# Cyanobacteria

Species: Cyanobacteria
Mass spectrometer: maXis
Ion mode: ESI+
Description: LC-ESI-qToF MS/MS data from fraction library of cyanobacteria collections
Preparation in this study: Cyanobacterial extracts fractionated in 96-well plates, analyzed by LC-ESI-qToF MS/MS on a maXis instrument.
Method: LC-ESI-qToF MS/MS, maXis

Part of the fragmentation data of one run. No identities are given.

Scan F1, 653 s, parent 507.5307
major (40-100%): [226.9460; 238.1522; 254.2838; 255.2840; 282.3179; 306.8855; 405.2971; 492.5498; 493.5421; 505.3386]

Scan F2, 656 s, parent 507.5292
major (40-100%): [254.2814; 256.3063; 258.2748; 268.3145; 282.3124; 405.2903; 492.5449; 505.3340; 505.4217]
moderate (10-40%): [282.2850]

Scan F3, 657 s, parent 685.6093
major (40-100%): [158.9601; 184.8904; 197.9734; 226.9530; 322.2066; 498.8932; 641.7144; 683.4254]
moderate (10-40%): [215.0955; 502.5576]

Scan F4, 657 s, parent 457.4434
major (40-100%): [109.0580; 145.9422; 183.8987; 184.8865; 289.0815; 290.2092; 320.8617; 455.2024; 455.3256; 455.7119]

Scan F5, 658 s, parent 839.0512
major (40-100%): [226.9507; 566.8830]
moderate (10-40%): [362.9208; 430.9106; 568.9028; 634.8737; 702.8636; 770.8646; 772.8525; 800.2969]

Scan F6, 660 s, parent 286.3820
major (40-100%): [144.1364; 153.8760; 203.0850; 216.9723; 217.1775; 227.0529; 243.1893; 243.9440; 283.6949]

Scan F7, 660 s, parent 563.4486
major (40-100%): [227.0047; 363.0150; 561.4432; 563.4413]
moderate (10-40%): [159.0022; 327.2125; 363.1963; 431.0147; 525.4537; 561.5297]

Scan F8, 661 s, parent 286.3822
major (40-100%): [123.0884; 144.1739; 159.0444; 221.2321; 237.2976; 253.2163; 270.2207; 271.2195; 284.2458]

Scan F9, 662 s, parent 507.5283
major (40-100%): [227.0655; 371.3431; 492.7826; 505.6782]
moderate (10-40%): [85.9158; 305.1184; 336.3868; 405.4921; 441.5072; 493.8083]

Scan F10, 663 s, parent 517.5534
major (40-100%): [515.6555]
moderate (10-40%): [105.1293; 185.2291; 216.2287; 312.0869; 319.3788; 448.1175; 503.6137; 515.6082; 515.7899]

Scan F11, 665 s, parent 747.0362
major (40-100%): [709.7236; 710.7277]
moderate (10-40%): [711.7245]
minor (0-10%): [227.0578; 654.6303; 693.6898]

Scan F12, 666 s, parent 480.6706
major (40-100%): [141.0297; 163.2001; 175.1895; 193.0401; 324.9618; 343.2586; 358.0384; 428.2871; 441.5075; 450.9483]

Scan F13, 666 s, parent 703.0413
major (40-100%): [227.0573; 431.1230]
moderate (10-40%): [159.0393; 167.1648; 363.0988; 432.1262; 499.1346; 567.1628; 635.2007; 700.8139]

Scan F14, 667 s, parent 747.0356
major (40-100%): [709.7230]
moderate (10-40%): [710.7253; 711.7228]
minor (0-10%): [201.0500; 693.6860; 694.6871; 709.8950]

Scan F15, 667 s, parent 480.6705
major (40-100%): [51.0182; 190.8730; 227.0610; 233.2258; 243.0347; 369.0738; 432.7350; 441.5064; 478.0420; 478.3835]

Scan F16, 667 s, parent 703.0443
major (40-100%): [159.0405; 227.0606; 363.0997; 431.1218]
moderate (10-40%): [499.1400; 567.1630; 635.1735]
minor (0-10%): [432.1303; 699.8174; 700.8120]

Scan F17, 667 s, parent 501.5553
major (40-100%): [227.0607]
moderate (10-40%): [159.0409; 184.9787; 295.0831; 321.0224; 363.1003; 498.7393]
minor (0-10%): [389.0350; 499.5149; 499.5989]

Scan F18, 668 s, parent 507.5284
major (40-100%): [492.7922]
moderate (10-40%): [155.1458; 166.1680; 233.0951; 371.3327; 391.3114; 450.7206; 493.7931; 504.5537; 505.7637]

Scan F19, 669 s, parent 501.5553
major (40-100%): [227.0610]
moderate (10-40%): [295.0805; 363.1008; 364.0992; 499.6069]
minor (0-10%): [159.0428; 228.0662; 323.0280; 389.0380; 431.1280]

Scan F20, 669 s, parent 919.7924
major (40-100%): [591.5449; 677.6212]
moderate (10-40%): [227.0610; 438.7123; 531.4977; 592.5483; 593.5510; 659.5978; 660.6019; 678.6294]

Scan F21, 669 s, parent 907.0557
major (40-100%): [227.0597]
moderate (10-40%): [363.0998; 431.1248; 494.8043; 567.1616; 635.1832; 703.2097; 771.2164; 904.0048; 905.0020]

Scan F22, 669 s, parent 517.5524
major (40-100%): [481.5742; 514.5574; 515.6545]
moderate (10-40%): [184.9710; 237.3013; 243.0402; 317.3590; 380.1330; 432.4332; 483.5791]

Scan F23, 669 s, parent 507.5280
major (40-100%): [492.7859; 492.8326]
moderate (10-40%): [116.1350; 179.7794; 227.0612; 439.3570; 475.0229; 486.0344; 504.5077; 505.6561]

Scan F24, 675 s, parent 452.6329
major (40-100%): [194.0005; 199.0617; 206.2579; 259.1474; 261.1447; 327.7010; 371.3398; 385.3676; 386.3578; 431.1208]

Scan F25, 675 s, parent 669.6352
major (40-100%): [227.0575; 363.0933]
moderate (10-40%): [63.0403; 159.0405; 245.1891; 328.9704; 431.1311; 499.1404; 666.9768; 667.7227]

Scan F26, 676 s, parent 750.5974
major (40-100%): [709.5503; 710.5543; 711.5498]
moderate (10-40%): [712.5470; 748.0284]
minor (0-10%): [159.0014; 693.5109; 713.5575; 747.0315; 749.0367]

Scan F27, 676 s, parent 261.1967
major (40-100%): [261.1934]
minor (0-10%): [111.1056; 189.0331; 191.0246; 218.1586; 259.2095; 259.2517]

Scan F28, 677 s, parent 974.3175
major (40-100%): [227.0062; 494.6859; 495.6873]
moderate (10-40%): [295.0164; 363.0128; 496.6909; 501.5497; 703.0385; 839.0366]
minor (0-10%): [907.0308]

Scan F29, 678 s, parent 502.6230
major (40-100%): [163.0299; 217.1052; 226.9509; 228.9606; 229.9915; 235.1255; 275.2556; 320.8690; 499.2361; 500.5218]

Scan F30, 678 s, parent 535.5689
major (40-100%): [405.2953]
moderate (10-40%): [221.1859; 226.9488; 337.2362; 406.3020; 433.3291; 517.4282; 519.4382; 533.3627; 533.4257]

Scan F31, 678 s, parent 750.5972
major (40-100%): [709.3806; 711.3801]
moderate (10-40%): [226.9498; 710.3853; 712.3834]
minor (0-10%): [693.3471; 713.3929; 746.8419; 747.8502; 748.8586]

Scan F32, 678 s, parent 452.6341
major (40-100%): [167.1742; 205.9302; 209.1953; 226.9568; 252.8728; 271.2986; 299.2409; 372.1702; 397.1583; 450.4875]

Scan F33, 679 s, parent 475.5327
major (40-100%): [158.9578; 199.2075; 200.9497; 256.2680; 270.9909; 280.3030; 320.8656; 472.3251; 472.4951; 473.5000]

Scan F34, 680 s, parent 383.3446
major (40-100%): [342.2219; 344.2205]
moderate (10-40%): [175.0498; 315.2134; 316.2127; 343.2230]
minor (0-10%): [161.0342; 259.1433; 344.1409; 345.2205]

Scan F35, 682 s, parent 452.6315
major (40-100%): [208.0998; 228.2321; 252.8818; 256.2572; 259.0222; 261.0287; 284.2771; 318.9394; 385.1474; 409.0100]

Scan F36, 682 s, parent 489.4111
major (40-100%): [59.0466; 158.9223; 216.9611; 226.9453; 279.1342; 326.8229; 486.3688; 487.3478; 487.5118; 489.4174]

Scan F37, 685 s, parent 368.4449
major (40-100%): [282.3157; 326.3424]
moderate (10-40%): [283.3178; 308.3305; 327.3450]
minor (0-10%): [284.3188; 309.3353; 312.3159; 328.3509; 352.3522]

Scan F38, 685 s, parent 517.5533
major (40-100%): [226.9487; 319.2253; 320.2601; 362.9240; 474.4671; 515.3613; 515.3905]
moderate (10-40%): [243.9422; 281.3000; 349.2388]

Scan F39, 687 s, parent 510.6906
major (40-100%): [508.5792]
moderate (10-40%): [254.2812; 282.3115; 492.5492; 493.5569]
minor (0-10%): [255.2927; 256.2607; 258.2779; 283.3196; 507.8041]

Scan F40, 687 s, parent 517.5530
major (40-100%): [151.0901; 243.9435; 283.1952; 437.1939; 474.4569; 514.5320; 515.3545; 515.3981; 515.4913]
moderate (10-40%): [321.2398]

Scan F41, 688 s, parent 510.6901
major (40-100%): [508.5815]
moderate (10-40%): [254.2822; 255.2842; 282.3158; 492.5535]
minor (0-10%): [258.2769; 283.3187; 286.3124; 493.5561; 507.3305]

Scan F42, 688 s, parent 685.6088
major (40-100%): [158.9631; 165.1304; 683.4372]
moderate (10-40%): [247.1286; 261.1379; 279.1951; 362.9229; 411.1427; 593.4641; 648.3159]

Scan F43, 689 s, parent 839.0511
major (40-100%): [226.9499; 702.8635]
moderate (10-40%): [294.9372; 362.9255; 371.1654; 430.9151; 498.9029; 566.8950; 634.8685; 770.8651]

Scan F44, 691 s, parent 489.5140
major (40-100%): [216.9213; 226.9527; 236.1518; 250.9559; 262.1835; 311.2125; 387.2951; 415.3224; 416.3239; 487.3737]

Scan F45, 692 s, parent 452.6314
major (40-100%): [176.0014; 186.2159; 191.9836; 209.2068; 252.8711; 256.3015; 284.2945; 371.1752; 385.1703; 404.2439]

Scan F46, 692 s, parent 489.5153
major (40-100%): [160.0206; 191.0996; 200.9488; 226.9495; 242.2831; 387.2856; 451.1661; 454.3117; 486.4896; 487.3441]

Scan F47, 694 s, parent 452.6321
major (40-100%): [158.9594; 200.2082; 265.9577; 317.8994; 385.2059; 393.2379; 413.2603; 449.3910; 450.2391; 450.3957]

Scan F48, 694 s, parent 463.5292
major (40-100%): [158.9629; 200.1941; 226.9519; 257.9540; 361.2611; 460.4603]
moderate (10-40%): [78.9221; 213.1070; 331.2518; 461.3958]

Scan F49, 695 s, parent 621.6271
major (40-100%): [198.0471; 211.0571; 226.9521; 311.2897; 338.2033; 407.2744; 420.8823; 421.2898; 477.3511; 507.3615]

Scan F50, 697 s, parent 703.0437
major (40-100%): [158.9641; 226.9510; 430.9154]
moderate (10-40%): [294.9369; 362.9241; 477.2678; 498.9037; 566.8872; 698.9951; 700.5182]

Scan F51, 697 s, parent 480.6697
major (40-100%): [118.1072; 140.9595; 158.9630; 226.2503; 228.2262; 256.2637; 299.2253; 395.1628; 477.4048; 478.5365]

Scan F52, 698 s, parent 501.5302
major (40-100%): [226.9523; 401.3130]
moderate (10-40%): [158.9639; 294.9384; 362.9249; 402.3145; 473.3930; 474.4035]
minor (0-10%): [293.2072; 294.2079]

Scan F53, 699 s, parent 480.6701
major (40-100%): [108.0859; 169.1534; 221.1582; 254.2830; 269.2184; 284.2940; 349.4247; 428.8223; 450.8538; 477.3461]

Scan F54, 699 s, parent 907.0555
major (40-100%): [226.9498; 770.8561]
moderate (10-40%): [158.9643; 294.9476; 362.9249; 430.9161; 634.8760; 702.8690; 903.5739; 904.6575]

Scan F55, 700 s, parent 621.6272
major (40-100%): [519.3647; 520.3699]
moderate (10-40%): [603.4613; 618.4843; 619.4465; 619.5241]
minor (0-10%): [226.9501; 311.2921; 407.2843; 521.3729]

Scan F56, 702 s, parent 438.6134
major (40-100%): [184.1453; 212.2520; 215.2542; 301.2003; 322.8943; 371.1636; 436.3181]
moderate (10-40%): [146.9856; 195.0513; 245.1064]

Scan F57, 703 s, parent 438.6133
major (40-100%): [214.2624; 317.2197; 371.1569; 372.1672]
moderate (10-40%): [199.0956; 226.9535; 322.8616; 370.9705; 428.9012; 432.2083]

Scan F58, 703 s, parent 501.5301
major (40-100%): [401.3139]
moderate (10-40%): [158.9622; 226.9505; 293.2087; 402.3138; 473.3946]
minor (0-10%): [294.2156; 362.9218; 403.3149; 474.4026]

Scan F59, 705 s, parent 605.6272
major (40-100%): [158.9617; 226.9491; 282.3182; 307.0734; 401.9265; 603.4115; 603.5562]
moderate (10-40%): [469.9575; 602.4551; 603.8954]

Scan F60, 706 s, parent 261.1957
major (40-100%): [178.9859; 180.9852; 188.9817; 190.9040; 203.8705; 259.1169; 259.2706; 259.2923]

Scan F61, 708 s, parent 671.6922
major (40-100%): [193.1205; 226.9515; 669.4653; 669.9628]
moderate (10-40%): [237.1060; 430.9188; 605.4836; 610.7214; 640.4617; 667.9458]

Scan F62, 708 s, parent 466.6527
major (40-100%): [226.9513; 464.5195]
moderate (10-40%): [129.9840; 171.1022; 265.9696; 302.2877; 357.8844; 463.2700; 463.4025; 463.7737]

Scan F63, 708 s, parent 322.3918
major (40-100%): [120.9895; 156.1380; 166.0928; 185.8901; 186.8844; 252.8806; 261.1341; 279.9064; 305.1311; 320.3130]

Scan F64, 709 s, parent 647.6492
major (40-100%): [226.9482; 407.2819; 518.3889; 559.3962; 560.3990; 629.4759]
moderate (10-40%): [158.9620; 211.0535; 362.9250; 630.4828]

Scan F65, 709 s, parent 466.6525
major (40-100%): [226.9483; 288.9193; 323.9593; 420.0331; 422.1523; 464.5158]
moderate (10-40%): [166.1159; 177.0508; 191.0583; 329.2127]

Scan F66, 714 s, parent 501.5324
major (40-100%): [226.9501; 499.4108]
moderate (10-40%): [158.9618; 227.9585; 362.9229; 401.3131]
minor (0-10%): [89.0919; 227.0698; 320.8651; 466.3151]

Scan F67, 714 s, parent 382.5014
major (40-100%): [91.0520; 158.1652; 171.0135; 241.0257; 249.9069; 283.3152; 316.9846; 325.2063; 328.3247; 338.3912]

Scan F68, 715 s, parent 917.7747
major (40-100%): [226.9501; 362.9249; 430.9082; 503.2441; 504.2477; 522.5891; 524.5947; 565.2451; 607.2665; 625.2845]

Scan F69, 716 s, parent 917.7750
major (40-100%): [226.9519; 503.2427]
moderate (10-40%): [158.9652; 430.9142; 498.9054; 522.5972; 537.2550; 857.5336; 899.5370; 914.6081]

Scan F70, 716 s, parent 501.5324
major (40-100%): [226.9519]
moderate (10-40%): [158.9647; 293.2028; 362.9277; 401.3166; 430.9158; 499.4080]
minor (0-10%): [184.8909; 389.2640; 501.5252]

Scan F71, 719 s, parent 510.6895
major (40-100%): [508.5469; 508.5782]
moderate (10-40%): [254.2834; 257.2670; 282.3141; 284.2903; 492.5461; 493.5551]
minor (0-10%): [258.2729; 286.3098]

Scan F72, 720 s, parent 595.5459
major (40-100%): [226.9507; 362.9199]
moderate (10-40%): [169.1042; 322.8719; 388.8541; 525.2822; 592.5986; 593.4780; 593.5235; 593.6589]

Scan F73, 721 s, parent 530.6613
major (40-100%): [226.9498]
moderate (10-40%): [158.9629; 226.8706; 227.9538; 393.2174; 466.8373; 483.5357; 527.3944; 528.4254; 528.5557]

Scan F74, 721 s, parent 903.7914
major (40-100%): [226.9517; 575.2631; 661.3038]
moderate (10-40%): [294.9431; 362.9259; 430.9129; 515.2381; 576.2674; 634.8853; 770.8559]

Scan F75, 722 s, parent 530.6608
major (40-100%): [226.9514]
moderate (10-40%): [158.9621; 226.9908; 227.1557; 320.8668; 328.9183; 362.9282; 458.2367; 526.8174; 528.5460]

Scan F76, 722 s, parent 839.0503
major (40-100%): [226.9518]
moderate (10-40%): [158.9659; 294.9439; 362.9266; 430.9123; 498.8899; 566.8930; 634.8776; 702.8654]
minor (0-10%): [227.9559]

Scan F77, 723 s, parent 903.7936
major (40-100%): [226.9527; 362.9232; 575.2700; 661.3018]
moderate (10-40%): [158.9659; 294.9421; 515.2380; 634.8770; 702.8574; 770.8431]

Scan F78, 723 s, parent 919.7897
major (40-100%): [226.9529; 591.2607; 917.5461]
moderate (10-40%): [158.9634; 503.2498; 504.2635; 522.5933; 563.2828; 783.7557; 830.5305]

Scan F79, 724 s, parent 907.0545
major (40-100%): [226.9522; 634.8815; 903.5546; 904.5638]
moderate (10-40%): [294.9376; 362.9313; 498.9034; 575.2610; 661.3043; 702.8646]

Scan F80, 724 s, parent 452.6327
major (40-100%): [184.8826; 187.0316; 190.9816; 199.1992; 278.1386; 318.9013; 373.1804; 386.1877; 449.3468; 451.0989]

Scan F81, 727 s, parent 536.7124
major (40-100%): [187.0724; 226.1544; 268.3128; 280.1866; 284.2895; 318.7912; 336.8092; 402.0191; 471.7912; 534.5645]

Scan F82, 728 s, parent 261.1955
major (40-100%): [190.9774; 213.8896; 226.0020; 259.0201; 259.1129; 259.1482; 259.2907]

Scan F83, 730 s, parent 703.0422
major (40-100%): [226.9502; 430.9135]
moderate (10-40%): [158.9640; 362.9276; 431.9214; 432.9153; 498.9012; 566.8878]
minor (0-10%): [227.9544; 634.8878]

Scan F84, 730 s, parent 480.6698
major (40-100%): [162.9438; 166.1253; 206.7651; 221.9106; 228.2780; 424.2324; 441.3312; 478.2727; 478.3989; 478.4975]

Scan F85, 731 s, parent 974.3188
major (40-100%): [226.9508; 362.9252; 466.5332]
moderate (10-40%): [294.9411; 467.5373; 468.5392; 566.8879; 702.8606; 770.8503; 838.8390]

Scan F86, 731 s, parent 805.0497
major (40-100%): [226.9516; 430.9178; 498.9007]
moderate (10-40%): [146.1171; 158.9647; 362.9222; 566.8900; 634.8715; 770.8446; 801.6422]

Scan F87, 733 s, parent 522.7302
major (40-100%): [270.3154; 520.5784]

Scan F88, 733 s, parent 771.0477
major (40-100%): [226.9507]
moderate (10-40%): [158.9634; 362.9250; 430.9133; 498.9043; 566.8870]
minor (0-10%): [227.9541; 451.3002; 498.9648; 634.8756]

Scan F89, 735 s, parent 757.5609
major (40-100%): [226.9520; 273.1211; 453.3134; 683.4215; 719.3887; 721.3957; 723.3851; 755.3712]
moderate (10-40%): [158.9628; 687.4102]

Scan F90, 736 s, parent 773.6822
major (40-100%): [226.9525; 430.9119; 498.8992]
moderate (10-40%): [158.9633; 362.9258; 487.2742; 489.2676; 515.2493; 566.8920; 771.4948]

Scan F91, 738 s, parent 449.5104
major (40-100%): [129.9909; 175.9545; 226.9547; 228.2356; 242.9199; 259.0244; 419.2385; 446.7898; 447.2373; 447.3914]

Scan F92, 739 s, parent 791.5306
major (40-100%): [474.4160; 681.4016; 682.3972; 683.3934; 717.3769; 718.3856; 719.3774; 753.3557; 755.3542; 789.3341]

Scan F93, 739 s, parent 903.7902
major (40-100%): [226.9509; 591.2565]
moderate (10-40%): [294.9368; 362.9232; 430.9127; 592.2639; 634.8774; 770.8550; 883.5386; 901.5411]

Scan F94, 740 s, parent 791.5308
major (40-100%): [681.4014; 717.3705; 719.3731; 755.3538; 789.3312]
moderate (10-40%): [271.1057; 307.0757; 718.3833; 753.3552; 757.3495]

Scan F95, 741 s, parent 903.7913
major (40-100%): [226.9513]
moderate (10-40%): [362.9239; 430.9062; 531.2367; 591.2605; 634.8749; 702.8632; 770.8593; 883.5384; 901.5436]

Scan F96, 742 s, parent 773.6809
major (40-100%): [227.0072; 567.0261; 773.6833]
moderate (10-40%): [159.0009; 363.0121; 431.0167; 499.0229; 671.5461; 672.5571; 673.5455]

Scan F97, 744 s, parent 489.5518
major (40-100%): [449.5064]
moderate (10-40%): [91.0005; 140.9987; 195.1151; 227.0063; 240.9464; 413.4373; 447.8762; 450.5069; 487.1168]

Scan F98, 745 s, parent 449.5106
major (40-100%): [226.9510; 243.9403; 447.3797]
moderate (10-40%): [175.9565; 226.9869; 235.9133; 320.7584; 422.9295]

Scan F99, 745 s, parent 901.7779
major (40-100%): [226.9523; 591.2551]
moderate (10-40%): [475.4085; 498.9039; 531.2333; 634.8824; 770.8663; 851.5143; 852.5162; 884.5300]

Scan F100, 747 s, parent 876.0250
major (40-100%): [449.3968]
moderate (10-40%): [226.9508; 450.3992]
minor (0-10%): [227.9538; 362.9240; 363.9264; 430.9171; 447.3769; 451.4027; 498.9051]

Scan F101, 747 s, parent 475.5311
major (40-100%): [200.9550; 226.9541; 406.7126; 409.2244; 419.2554; 428.3159; 472.7450; 473.3361; 473.4035; 473.5241]

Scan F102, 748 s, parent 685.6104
major (40-100%): [226.9503; 683.4412]

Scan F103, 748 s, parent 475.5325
major (40-100%): [216.1598; 270.9946; 343.1530; 472.4904; 473.3385; 473.3893]
moderate (10-40%): [225.1684; 270.9684; 433.0071; 473.2346]

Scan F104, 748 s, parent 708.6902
major (40-100%): [495.2652; 663.4542]
moderate (10-40%): [371.1661; 439.2034; 496.2737; 551.3264; 552.3295; 553.3257; 607.3931; 664.4551]

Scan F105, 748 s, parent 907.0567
major (40-100%): [226.9514; 362.9257]
moderate (10-40%): [430.9174; 498.9025; 566.8940; 591.2645; 634.8742; 702.8663; 770.8560; 904.5616]

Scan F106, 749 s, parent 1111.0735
major (40-100%): [430.9087; 566.8929; 685.4347; 686.4372]
moderate (10-40%): [226.9508; 362.9272; 449.3986; 498.9030; 687.4432; 974.8067]

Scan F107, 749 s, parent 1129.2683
major (40-100%): [466.5353; 467.5363]
minor (0-10%): [226.9546; 299.1109; 362.9283; 466.9069; 468.5393; 469.9117; 475.4360; 703.4536]

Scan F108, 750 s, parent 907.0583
major (40-100%): [226.9500; 634.8782]
moderate (10-40%): [158.9646; 362.9293; 430.9172; 498.9014; 702.8682; 770.8507; 903.5681; 904.5580]

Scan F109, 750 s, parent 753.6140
major (40-100%): [685.4377]
moderate (10-40%): [686.4431; 687.4415; 709.3741; 710.3856; 711.3829]
minor (0-10%): [226.9513; 362.9319; 430.9053; 712.3875]

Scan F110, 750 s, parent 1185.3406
major (40-100%): [522.5959]
moderate (10-40%): [523.6006]
minor (0-10%): [158.9651; 226.9511; 430.9108; 485.5852; 525.6060; 566.9000; 850.8807; 901.3307]

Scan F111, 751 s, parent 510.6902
major (40-100%): [508.6784; 508.7076; 510.6882]
moderate (10-40%): [492.6761]
minor (0-10%): [118.8475; 151.1113; 297.3610; 305.9113; 470.4225; 508.5852]
